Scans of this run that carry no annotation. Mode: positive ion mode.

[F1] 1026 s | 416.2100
91.0544:38 92.0544:17 117.0492:19 119.0436:999 120.0369:587 126.9926:81 127.9701:28 132.9944:59 134.0307:30 145.0075:17 151.0867:19 234.0985:24 247.0031:23 248.0699:28 260.0835:16 277.0970:48 278.0970:70 279.1048:19 280.0906:36 295.1003:167 296.0810:247 312.1870:33 313.1453:19 314.1837:21 346.2191:17 370.2934:15 398.2658:192 399.2394:45

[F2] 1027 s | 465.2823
111.0465:19 149.0824:11 167.0927:25 193.0662:32 195.0787:18 237.1071:56 255.0928:36 353.2080:145 363.1180:33 391.2779:116 395.2234:10 409.2132:65 419.2726:55 429.2971:15 437.2877:999 447.3028:179 448.2826:21

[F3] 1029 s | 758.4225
184.0169:220 209.0691:12 281.0658:13 289.2123:44 339.9949:50 392.2048:12 493.2574:999 494.2432:16 503.2389:11 529.4315:48 573.3281:125 617.5787:13 625.3727:12 643.4080:29 685.3641:17 698.6160:12 705.5419:17 712.4547:11 723.4998:18 740.8247:229 741.4266:824 742.1387:47

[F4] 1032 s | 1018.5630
209.0756:10 265.2283:77 325.2818:17 327.1871:16 475.3530:12 493.2277:467 549.3467:428 609.3626:24 777.4315:999 793.5182:41 833.4981:712 983.8045:10 1000.4085:19 1001.5757:254

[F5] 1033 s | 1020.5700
209.1234:35 265.1626:107 266.1748:50 493.2676:172 494.2456:393 495.3376:234 549.3516:137 550.4091:294 551.3826:227 739.4077:25 760.7584:19 777.5261:132 778.4796:531 779.4267:979 794.4018:49 795.5895:33 833.5718:37 834.5602:301 835.6038:999 836.3528:28 957.4894:20 974.5273:18 976.6535:21 984.5508:41 985.6968:61 1002.6307:105 1003.6095:367 1004.2722:19

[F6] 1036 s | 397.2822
119.0318:375 133.0078:70 165.0295:19 173.0262:15 177.0589:41 183.0626:24 199.1314:29 207.0720:18 217.0812:20 247.1017:47 263.0751:164 271.1311:999 277.0948:22 281.1134:59 291.2035:173 315.1687:19 325.1562:24 327.1304:138 335.2116:52 341.1771:166 351.1946:827 353.2158:32 355.1667:20 361.2620:96 367.1698:109 369.2297:23 379.2175:182 380.2270:43

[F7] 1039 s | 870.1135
339.9791:153 468.1431:15 496.0967:999 514.0633:81 853.2137:180

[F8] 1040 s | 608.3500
150.9568:221 165.0367:90 191.0685:14 195.0013:58 209.0546:90 235.0941:31 239.0102:63 247.1679:33 253.0806:66 255.1193:11 273.1935:11 283.0425:286 291.1978:289 297.0968:24 317.2211:15 327.0629:69 335.2125:122 341.0903:21 371.1130:29 379.2263:20 465.1646:999 465.8258:33 467.3324:11 551.3589:32 552.3785:61 590.2521:33 591.3442:449

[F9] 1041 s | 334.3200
86.0991:21 118.0848:22 122.0635:404 123.0494:127 271.2769:22 284.3206:68 285.3031:999 286.2650:50 289.2904:27 297.3028:38 315.3229:563 316.3263:27

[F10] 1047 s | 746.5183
177.0496:12 184.0096:129 265.1029:10 271.2215:36 309.0867:20 315.1955:37 353.2155:14 397.1996:13 441.3404:12 547.3508:46 605.5671:311 641.6081:18 685.5244:22 703.5032:17 711.4766:35 716.4999:13 728.3726:48 729.5547:999 730.7599:22

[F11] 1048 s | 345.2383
130.1502:12 219.2403:11 233.0541:108 239.1156:32 241.3058:12 243.1576:20 245.1201:999 246.1973:27 247.2034:14 259.1182:22 261.1778:21 271.1512:20 275.1136:18 285.2597:25 287.1521:23 288.2506:21 289.1418:208 299.2412:41 301.1635:27 303.1938:14 309.2056:35 313.1946:192 315.2328:127 317.2865:33 326.2915:50 327.2021:556 328.2454:45 329.1862:13

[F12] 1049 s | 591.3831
208.0846:89 239.1155:194 252.1453:109 264.1491:78 283.1548:94 292.1354:62 296.1770:528 334.1958:163 339.2439:81 352.2345:61 380.2746:87 383.2734:180 396.2457:83 397.2706:67 410.2848:84 427.2805:517 440.3262:999 443.2578:116 456.3359:75 457.2898:157 471.2886:78 484.3875:105 485.3504:270 500.3463:180 515.3478:462 528.3622:263 573.4104:88 574.4128:491

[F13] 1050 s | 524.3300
124.9436:17 184.0276:999 185.0129:78 186.0325:23 233.1042:11 505.3636:206 506.3653:115

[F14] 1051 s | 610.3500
150.9784:39 152.9550:209 165.0275:85 196.9915:41 209.0442:83 235.0683:26 240.9983:49 247.1448:33 253.0581:59 283.0251:29 284.0483:27 285.0342:293 291.1908:274 292.1674:30 293.1992:26 297.1002:20 329.0790:57 335.2064:126 341.1848:19 355.0389:44 373.1160:24 379.2988:22 465.1973:27 466.1932:121 467.1785:999 592.3893:56 593.3221:466 594.0032:19

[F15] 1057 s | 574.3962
133.0098:17 161.0546:48 165.0671:64 184.0188:72 191.0701:17 205.0636:26 209.0554:49 235.0695:73 247.1754:30 249.0855:114 253.0607:55 255.1120:17 279.0802:22 291.1972:247 293.1241:34 297.1857:15 305.2364:56 317.2290:19 335.2152:116 341.2342:15 349.2339:24 379.3101:19 403.2038:15 417.2037:172 431.2366:519 485.3755:21 556.4386:76 557.4043:999

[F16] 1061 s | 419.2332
109.0644:25 124.9995:34 135.0799:33 141.0904:37 163.0149:74 181.0253:11 187.0416:33 201.1665:17 245.1499:172 251.0459:130 270.2777:14 307.1082:206 315.2279:19 316.3209:12 327.2290:24 345.2386:999 363.1703:157 387.2550:55 419.2333:99

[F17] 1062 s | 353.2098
163.1114:36 175.0832:33 191.0804:35 203.0613:23 213.0591:30 215.0677:29 227.1001:106 241.0750:103 251.1316:25 261.1890:32 269.1259:115 279.1278:46 283.1038:121 291.2319:47 293.2248:23 295.2372:32 296.1350:33 297.1344:999 307.3128:36 309.2021:42 311.1898:44 315.2209:229 316.2405:28 317.3228:79 325.1910:99 335.2557:579 336.2809:243 353.2050:116

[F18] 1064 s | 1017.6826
104.1066:182 184.0725:999 478.3267:50 496.3374:162 504.3404:13 522.3522:33

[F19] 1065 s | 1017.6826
478.3189:166 496.3552:980 497.2743:12 504.3528:125 510.3724:74 522.3643:999 523.0096:44 536.3572:59 607.4131:10 625.4866:421 679.4213:73 958.6541:29 999.6467:21

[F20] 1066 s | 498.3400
104.1066:431 105.1098:163 108.1257:15 130.1229:11 131.0255:16 147.9573:14 167.9793:17 183.0640:75 184.0725:999 185.0762:340 186.0770:273 205.2482:13 237.8274:14 239.1264:51 270.2768:27 284.8258:14 315.2781:23 319.2062:16 386.1547:28 427.3242:23 441.2143:159 442.2180:382 448.1261:15 461.9599:17 480.3331:101

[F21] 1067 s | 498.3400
104.0770:82 105.0898:30 184.0453:346 185.0193:123 186.0037:44 441.2236:113 442.2214:54 452.3034:20 478.4089:36 479.3588:999 480.3453:771 481.4773:12

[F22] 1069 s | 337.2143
107.0677:67 145.0369:19 149.0750:61 198.1786:11 201.1259:272 212.1611:12 226.2057:10 229.1391:48 231.1705:15 239.1695:11 240.2159:10 243.1396:23 253.1739:17 263.1509:18 267.2064:22 279.1646:28 280.2698:23 281.1711:999 291.1847:11 295.1972:29 301.2791:94 302.2896:48 308.2861:14 309.2108:146 318.3031:16 319.2756:335 320.3105:112

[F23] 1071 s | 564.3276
151.0024:135 165.0534:34 195.0236:19 209.0817:81 239.0240:26 247.1797:11 253.0984:15 283.0652:98 291.2058:54 297.1113:18 327.1107:35 335.2434:50 421.1662:999 546.5209:12 547.3138:222

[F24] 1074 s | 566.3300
150.9637:17 152.9940:119 165.0699:35 197.0325:17 209.0803:84 241.0530:23 247.1760:11 253.1074:15 285.0725:92 291.2140:52 297.1121:19 329.1284:30 335.2401:50 421.2111:20 422.2265:80 423.1808:999 536.4040:12 548.5629:27 549.3517:260

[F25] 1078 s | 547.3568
252.1463:61 264.1591:58 290.1645:90 292.1708:50 339.2484:105 352.2486:102 353.2728:70 366.2780:121 371.2746:84 378.2198:279 383.2537:299 396.2932:450 399.2354:135 401.2854:46 411.3000:51 412.3127:47 413.2703:175 424.3070:189 427.2680:125 440.4901:93 441.3441:765 455.2934:50 456.3509:85 470.5670:56 471.3816:999 484.3535:339 529.3501:64 530.3840:402

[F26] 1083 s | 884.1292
339.9824:138 482.1118:17 510.1094:999 528.0862:85 867.0532:107

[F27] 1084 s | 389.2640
129.0798:331 130.0698:28 245.1642:11 269.2463:14 315.2331:999 315.8406:54 319.1839:93 333.1632:126 343.2040:99 371.2607:17

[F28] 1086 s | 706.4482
184.0069:999 184.9669:55 291.2816:31 335.2525:38 521.4842:57 559.4214:32 565.2588:75 566.0861:32 573.7592:36 577.3546:105 580.3771:32 583.2673:33 600.9996:36 615.4007:145 619.5010:79 630.3353:56 632.6151:49 633.4020:236 643.4825:57 646.4946:41 650.4017:64 660.6179:42 661.6756:42 662.5752:32 670.4352:99 671.4446:234 688.4451:533 689.4727:498

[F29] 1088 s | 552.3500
120.9656:134 124.9994:11 145.9969:13 164.0076:159 184.0727:999 185.0763:334 186.0770:234 195.0016:11 389.3035:199 411.2849:110 509.2615:136 552.3560:14

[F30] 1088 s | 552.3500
124.9697:12 163.9828:48 184.0391:886 185.0202:367 186.0213:224 257.0953:10 411.2994:69 429.3125:54 491.2922:17 496.2969:28 506.3706:16 509.2893:999 509.9344:42 534.3125:72 535.3262:17

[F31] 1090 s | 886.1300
282.9976:23 339.9680:139 341.0095:44 341.9377:97 484.1785:17 510.0775:785 511.1401:259 512.1097:999 513.1513:11 524.3007:15 528.1469:62 529.0638:23 530.0848:93 574.2919:44 603.5405:10 625.5640:53 626.5932:15 701.5330:20 799.5969:11 800.5661:13 825.4726:13 850.5911:18 867.6008:54 868.5179:105 869.2471:196

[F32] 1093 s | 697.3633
209.1752:26 305.2565:150 323.3103:736 340.0499:221 341.1654:30 385.2227:27 479.3695:35 512.6127:38 543.4337:28 571.2254:25 573.5181:48 574.5172:108 597.5966:34 599.5570:184 623.4735:34 627.3444:48 637.4775:40 641.3715:78 651.5688:35 659.3143:44 661.4330:86 662.3514:96 667.4375:106 672.1419:32 679.4622:495 680.3433:999 681.1823:33 688.9673:37

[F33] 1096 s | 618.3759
235.1758:37 255.1696:28 277.2200:23 279.0957:42 289.2288:48 291.2065:56 305.2076:47 349.2348:41 382.3694:24 397.2501:24 419.3868:24 433.2502:54 447.2870:29 461.3133:47 475.2177:49 477.3250:53 504.3087:29 531.2609:385 536.4952:36 545.5179:25 562.3357:36 573.4017:77 574.3439:32 582.4449:48 583.4193:48 588.2462:42 600.2612:305 601.4114:999

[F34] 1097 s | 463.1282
145.0159:87 155.0099:100 165.8869:78 197.0208:204 273.8985:82 309.1587:87 333.2337:103 347.2076:89 351.2035:345 353.2013:340 363.1674:125 375.2904:95 389.1784:999 417.3244:125 427.2713:98 427.3204:115 431.3107:148 432.3050:99 435.3234:289 447.2134:87

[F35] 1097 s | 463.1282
196.9706:187 309.3640:32 347.2593:50 360.2581:52 361.2339:51 363.1539:59 375.2759:51 379.3038:46 381.2881:81 388.3781:46 389.1834:999 390.2923:53 393.3108:64 403.2309:56 406.2381:90 407.1868:509 416.3408:53 417.2817:236 419.2739:124 420.3256:218 425.1841:111 427.2722:205 431.3256:226 435.3050:271 444.2525:146 445.3038:529 446.2326:121 454.8572:31

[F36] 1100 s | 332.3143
86.1226:26 88.1212:24 118.0845:20 122.0486:592 245.2900:30 252.2659:11 270.3321:24 271.2638:77 272.3333:12 284.2777:999 285.3308:30 286.1590:10 288.2688:43 296.3112:41 314.2918:596 315.2057:30

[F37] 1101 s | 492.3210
300.2945:33 351.2426:14 380.1806:15 401.2807:11 403.3082:14 418.2065:38 419.2568:43 421.3721:32 422.3094:15 430.3380:16 431.2646:16 432.2658:11 435.2816:55 436.2365:297 446.2256:17 447.3520:12 448.3230:44 449.2845:25 454.2568:12 455.4066:13 456.3883:28 457.3214:35 464.4800:11 473.6523:20 474.3771:232 475.2906:999 475.9831:59 484.0125:14

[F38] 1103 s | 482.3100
283.1532:485 339.2708:178 340.2898:167 341.2831:925 425.2362:43 426.2551:86 445.3402:11 446.3202:11 463.4988:31 464.3645:183 465.3785:999

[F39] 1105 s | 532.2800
91.0540:11 103.0385:36 111.0438:11 119.0850:999 120.0884:265 133.0642:124 134.0674:33 379.2793:16 391.2795:17

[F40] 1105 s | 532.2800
119.0233:211 120.0195:38 133.0105:173 133.9987:39 235.1020:325 236.1070:155 237.1069:36 243.0295:153 244.0291:63 261.0712:63 279.0672:94 280.1254:35 307.0752:340 308.0763:154 374.1734:38 388.1971:41 389.2830:60 390.3057:184 391.2647:999 397.1786:222 398.1666:159 411.1536:380 412.1551:291 475.2678:83 476.2572:66 513.3557:48 514.3722:209 515.3641:112

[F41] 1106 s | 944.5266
265.1032:87 312.3703:69 385.3196:76 399.9137:83 484.4868:79 505.2559:76 549.3992:521 569.3736:82 674.5859:79 679.2913:78 684.5124:323 701.8586:64 702.7195:141 703.4424:281 793.5981:476 802.5802:65 807.6976:111 833.4695:617 853.5457:110 859.4766:224 881.8379:69 884.6255:90 888.5182:186 898.2809:63 900.5778:149 909.4517:221 926.5236:999 927.5654:796

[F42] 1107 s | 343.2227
231.0090:45 233.1419:104 240.1945:107 243.2016:47 245.2168:35 255.2438:31 257.2102:36 259.1789:49 267.2226:35 269.2017:79 273.1232:56 283.2390:81 285.2850:64 286.1824:102 287.1401:560 297.1761:140 299.2207:71 301.2370:71 307.1861:179 311.2598:67 313.1489:41 314.1664:33 315.2185:648 324.2943:89 325.2025:999 326.3242:75 326.9765:122 343.2228:717

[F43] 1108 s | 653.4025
184.0165:121 233.0900:64 259.1037:251 291.2696:44 335.0967:382 341.2008:66 369.2740:45 377.1998:215 391.1502:690 444.3460:50 468.4198:57 485.2456:42 493.3226:193 509.2563:43 511.2672:40 529.4770:97 530.4366:119 541.3259:121 593.4051:64 597.3570:783 598.3627:78 607.4587:42 617.3832:84 618.3198:124 623.4986:73 635.3660:999 636.3439:349 637.2537:91

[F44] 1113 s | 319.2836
89.0376:156 95.0831:13 106.0845:15 107.0774:27 109.1387:24 111.1491:12 123.0536:18 133.0476:211 135.1318:16 137.1338:12 149.1295:13 151.0255:999 169.2120:15 205.2023:13 219.1628:12 221.1042:26 231.2702:14 235.2403:21 245.2465:14 249.1319:100 257.1919:194 261.2267:14 263.1680:36 273.2868:12 275.2593:14 277.3037:13 291.1832:19 301.2012:283

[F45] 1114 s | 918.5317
337.0070:111 341.2706:129 342.3918:90 544.0637:97 586.2696:89 591.2422:130 602.4172:100 605.3464:105 657.8596:162 658.6531:718 661.4642:111 719.5179:92 770.5502:129 771.4377:99 782.6812:328 800.5255:88 827.4789:127 831.6406:134 855.2732:116 860.7532:103 862.4984:100 872.5853:122 873.5130:93 874.6298:94 882.4885:262 883.5825:999 900.5933:752 901.6251:339

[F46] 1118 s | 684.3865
104.0144:54 121.0638:53 165.0699:40 169.8903:41 175.1815:51 184.0724:999 208.2001:45 221.0848:63 225.0426:66 244.1474:46 285.0056:73 285.7076:40 341.0164:79 351.2226:38 355.0129:40 355.0665:159 359.0260:231 516.2781:39 556.2874:38 595.9333:64 676.6185:41

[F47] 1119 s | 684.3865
184.0166:34 340.9482:24 355.0090:30 419.2603:75 429.0790:148 475.2477:12 493.2754:26 573.3246:194 595.9711:12 628.2836:26 631.4491:11 648.4252:11 649.4932:18 654.4509:11 665.9094:12 666.7270:130 667.3943:999 668.3683:20

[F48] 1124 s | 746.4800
184.0172:167 272.3262:17 291.2559:15 395.2845:13 451.3254:15 491.3117:20 543.4082:32 559.4264:18 561.3107:73 599.3441:567 605.5862:308 617.3247:999 618.2963:17 639.6694:13 655.4059:636 673.3216:406 674.3116:12 685.5624:18 703.5739:20 710.5002:14 711.4877:580 728.3096:99 729.4517:176 730.1558:22 731.0517:21

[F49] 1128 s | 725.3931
165.1959:17 251.2298:16 259.2560:16 333.2976:207 340.0048:192 351.3122:999 361.3279:74 362.3326:65 364.2217:248 365.2491:186 496.3875:25 525.2847:16 619.6411:18 625.3626:16 627.5306:209 665.4833:26 666.5173:88 669.4329:82 679.4255:24 681.5095:20 682.5332:21 689.6404:37 690.4679:37 695.4717:26 707.4041:363 708.3242:714 709.0020:18 716.7040:29

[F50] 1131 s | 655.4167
184.0101:137 185.0551:15 219.1620:15 259.0799:183 298.2480:150 323.2198:19 324.3387:34 340.2505:22 341.3051:30 347.1290:16 371.2646:19 377.2345:27 395.2170:15 519.3168:44 543.2586:24 581.3247:103 595.4727:25 596.8418:31 598.4568:17 599.3423:425 600.4290:25 619.5353:19 620.5206:16 625.5481:54 637.3894:999 638.1172:215 638.9250:21 646.0803:16

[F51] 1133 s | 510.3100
183.9871:224 184.9621:17 190.9493:18 247.0284:115 248.0032:28 287.1721:23 341.1194:23 367.2542:231 368.2651:190 369.2511:999 397.2238:12 436.2442:11 453.2398:31 454.2034:31 474.2976:22 475.2805:16 491.3343:11 492.3331:369 493.3155:116 501.8434:11

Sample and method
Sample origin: Homo sapiens
Acquired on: LTQ Orbitrap Velos
Preparation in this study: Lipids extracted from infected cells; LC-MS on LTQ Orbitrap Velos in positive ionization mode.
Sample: method: lipidomics, positive ionization, LTQ Orbitrap Velos; material: cells; treatment: icSARS-CoV infection; time: 72 h post-infection; dose: MOI 5; strain: 2B4
Dataset: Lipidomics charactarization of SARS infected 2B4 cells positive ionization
